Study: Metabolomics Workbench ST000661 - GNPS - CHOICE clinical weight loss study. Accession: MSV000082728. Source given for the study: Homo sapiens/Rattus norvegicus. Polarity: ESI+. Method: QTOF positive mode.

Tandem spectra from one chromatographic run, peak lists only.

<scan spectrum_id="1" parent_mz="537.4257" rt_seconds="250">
<masses>59.065 134.976 195.038 537.431</masses>
<heights>42 3 17 100</heights>
</scan>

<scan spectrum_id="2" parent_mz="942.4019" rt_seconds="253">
<masses>116.969 134.982 195.036 238.031 294.090 542.207 748.370 815.139 924.266 942.402</masses>
<heights>3 1 40 2 1 2 20 1 1 100</heights>
</scan>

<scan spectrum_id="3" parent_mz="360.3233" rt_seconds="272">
<masses>105.032 163.075 214.954 360.321</masses>
<heights>3 58 26 100</heights>
</scan>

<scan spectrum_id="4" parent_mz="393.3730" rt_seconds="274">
<masses>67.057 71.088 81.074 95.088 109.102 113.141 115.076 116.963 149.023 150.027 167.032 195.033 261.154 267.270 272.965 302.193 375.367 376.243 376.263 376.272 393.378</masses>
<heights>21 3 7 2 73 5 10 5 89 6 11 17 10 3 11 8 6 9 12 14 100</heights>
</scan>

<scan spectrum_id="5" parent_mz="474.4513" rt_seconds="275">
<masses>57.075 117.011 129.011 147.021 147.118 148.024 148.120 159.021 165.031 166.035 210.992 229.002 305.034 306.038 361.097 362.100 362.196 416.849 417.159 418.163</masses>
<heights>1 2 1 11 3 4 3 1 5 1 3 4 4 3 4 9 2 1 22 100</heights>
</scan>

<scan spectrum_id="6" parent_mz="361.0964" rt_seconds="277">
<masses>91.056 159.085 196.948 223.051 256.996 301.007 305.034 361.092</masses>
<heights>5 6 4 23 4 18 22 100</heights>
</scan>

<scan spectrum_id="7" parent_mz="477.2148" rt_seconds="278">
<masses>57.078 117.010 159.080 205.042 213.160 213.180 215.142 223.051 241.064 243.170 271.206 279.118 283.157 287.021 305.035 335.178 361.094 361.114 415.847 417.160 435.165</masses>
<heights>4 2 2 3 4 4 8 15 1 7 19 22 2 1 22 48 35 3 4 100 6</heights>
</scan>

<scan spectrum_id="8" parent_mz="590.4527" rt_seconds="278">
<masses>201.039 201.047 396.084 531.365 590.455</masses>
<heights>9 3 13 10 100</heights>
</scan>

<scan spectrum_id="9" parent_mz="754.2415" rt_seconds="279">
<masses>59.063 59.081 698.181 727.254 754.238</masses>
<heights>7 10 12 9 100</heights>
</scan>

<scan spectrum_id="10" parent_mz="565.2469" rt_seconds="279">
<masses>116.968 159.080 195.035 205.041 215.142 223.051 241.062 241.191 243.176 268.948 271.206 279.113 297.126 310.993 329.006 335.175 371.054 377.094 397.064 453.120 509.185 565.247</masses>
<heights>1 2 9 1 4 20 3 1 2 1 6 12 2 2 6 8 30 2 4 19 64 100</heights>
</scan>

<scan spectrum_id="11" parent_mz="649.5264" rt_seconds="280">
<masses>184.073 643.297 649.523</masses>
<heights>35 56 100</heights>
</scan>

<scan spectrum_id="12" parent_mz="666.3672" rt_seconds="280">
<masses>223.052 271.206 279.113 335.174 377.092 433.154 453.125 509.185 565.252 621.309 666.368</masses>
<heights>2 2 1 3 1 4 5 12 8 99 100</heights>
</scan>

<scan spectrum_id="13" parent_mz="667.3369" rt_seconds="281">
<masses>223.053 271.205 279.118 280.120 335.179 336.178 433.153 434.155 453.117 454.125 509.184 510.187 565.240 566.252 621.309 622.314 626.319</masses>
<heights>1 1 1 1 1 3 2 2 2 2 6 9 1 8 14 100 3</heights>
</scan>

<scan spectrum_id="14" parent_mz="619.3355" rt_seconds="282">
<masses>431.134 509.187 565.909</masses>
<heights>69 100 13</heights>
</scan>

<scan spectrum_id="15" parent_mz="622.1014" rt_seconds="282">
<masses>159.080 215.143 223.052 241.062 243.175 271.205 272.210 279.115 280.120 297.124 321.029 335.177 336.180 377.091 397.060 433.154 453.122 454.125 509.185 510.188 565.247 566.251</masses>
<heights>4 9 32 4 4 16 4 24 4 5 4 25 6 6 10 15 41 10 100 35 65 31</heights>
</scan>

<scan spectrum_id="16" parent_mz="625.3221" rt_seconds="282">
<masses>223.052 225.058 271.208 272.207 279.114 281.126 335.176 337.185 338.184 397.069 400.080 453.123 456.130 457.138 509.183 511.200 512.198 513.200 565.247 568.259 569.259 625.323</masses>
<heights>7 2 3 3 3 3 6 3 3 3 4 7 4 3 20 4 14 14 64 5 11 100</heights>
</scan>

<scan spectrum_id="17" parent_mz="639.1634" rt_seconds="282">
<masses>215.143 223.052 224.055 271.206 272.209 279.115 280.118 335.178 336.179 397.063 453.122 454.124 509.185 510.188 565.248 566.253 621.311 622.315</masses>
<heights>2 6 2 3 2 5 3 5 4 1 7 6 22 25 12 21 38 100</heights>
</scan>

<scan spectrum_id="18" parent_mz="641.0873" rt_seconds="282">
<masses>223.053 225.058 279.115 281.124 335.181 336.181 337.176 398.068 453.118 454.127 455.127 509.184 510.184 510.216 511.195 512.211 566.256 567.254 621.360 622.323 623.317 624.322</masses>
<heights>5 2 2 2 2 4 3 3 6 6 3 5 11 3 20 2 7 19 2 4 100 19</heights>
</scan>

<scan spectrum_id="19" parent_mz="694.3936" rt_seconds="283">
<masses>57.072 74.100 184.070 223.047 279.116 335.199 453.122 455.134 509.183 565.238 565.261 566.254 579.530 621.313 622.288 622.312 622.344 643.293 643.327</masses>
<heights>2 2 5 5 5 4 16 7 29 5 13 13 36 100 10 8 2 60 2</heights>
</scan>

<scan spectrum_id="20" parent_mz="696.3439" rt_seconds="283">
<masses>76.076 215.147 223.049 271.206 279.116 335.178 433.145 453.122 509.151 509.183 509.209 511.208 565.243 565.264 566.250 621.311 622.322 622.351 623.307</masses>
<heights>3 3 7 2 8 16 4 15 1 34 4 3 25 8 6 100 30 7 13</heights>
</scan>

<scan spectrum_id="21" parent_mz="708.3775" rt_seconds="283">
<masses>88.078 88.094 184.073 433.139 509.181 621.311 621.353 622.328 708.375</masses>
<heights>10 1 2 1 1 14 1 1 100</heights>
</scan>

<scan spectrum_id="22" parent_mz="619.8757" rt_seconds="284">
<masses>215.138 223.046 223.068 241.193 244.991 271.199 279.112 335.176 335.191 433.149 453.112 453.132 509.183 565.251</masses>
<heights>3 3 23 20 3 16 44 51 10 16 20 34 100 79</heights>
</scan>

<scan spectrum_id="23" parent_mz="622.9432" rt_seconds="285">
<masses>215.144 223.051 224.055 241.061 271.204 272.207 279.115 280.119 335.176 336.181 397.060 398.059 433.153 434.159 453.123 454.126 509.185 510.188 511.187 565.248 566.250 567.251</masses>
<heights>4 21 11 4 6 9 15 14 10 14 5 6 7 12 11 25 31 100 5 10 73 7</heights>
</scan>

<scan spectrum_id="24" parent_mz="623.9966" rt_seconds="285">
<masses>142.071 223.052 224.054 272.208 273.214 279.114 280.118 281.120 336.180 337.182 379.093 398.061 434.159 435.168 454.127 455.128 510.185 511.189 512.187 566.255 567.254 568.261</masses>
<heights>9 30 12 13 8 17 19 10 18 8 10 12 11 13 15 35 43 100 15 43 90 11</heights>
</scan>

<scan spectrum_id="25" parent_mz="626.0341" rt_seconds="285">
<masses>216.152 279.123 509.174 565.247 565.280 566.238</masses>
<heights>7 4 12 100 30 18</heights>
</scan>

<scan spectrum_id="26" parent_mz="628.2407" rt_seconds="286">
<masses>223.064 341.013 355.075 355.087 371.099</masses>
<heights>32 31 32 16 100</heights>
</scan>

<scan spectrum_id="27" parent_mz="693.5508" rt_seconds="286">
<masses>73.080 104.111 184.073 185.079 186.086 271.204 279.110 335.181 342.956 509.186 565.239 595.552 621.309 691.217 693.549</masses>
<heights>4 1 37 4 1 1 1 2 1 8 6 1 47 3 100</heights>
</scan>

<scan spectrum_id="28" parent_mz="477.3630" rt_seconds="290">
<masses>59.065 59.090 116.966 195.037 223.048 229.001 305.027 335.176 352.192 389.332 389.386 399.345 405.215 405.231 417.062 417.152</masses>
<heights>100 2 7 46 2 4 17 7 10 13 3 8 8 7 8 25</heights>
</scan>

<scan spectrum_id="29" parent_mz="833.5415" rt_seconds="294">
<masses>184.074 195.034 203.148 219.177 324.121 380.166 486.217 491.458 542.286 598.354 704.386 760.453 773.400 788.527 815.431 816.514 816.541 833.546</masses>
<heights>1 2 1 25 2 2 3 3 1 17 2 15 1 2 5 47 16 100</heights>
</scan>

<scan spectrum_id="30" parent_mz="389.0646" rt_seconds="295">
<masses>116.968 134.978 152.988 195.036 329.011 371.055 389.064</masses>
<heights>32 4 3 100 3 20 5</heights>
</scan>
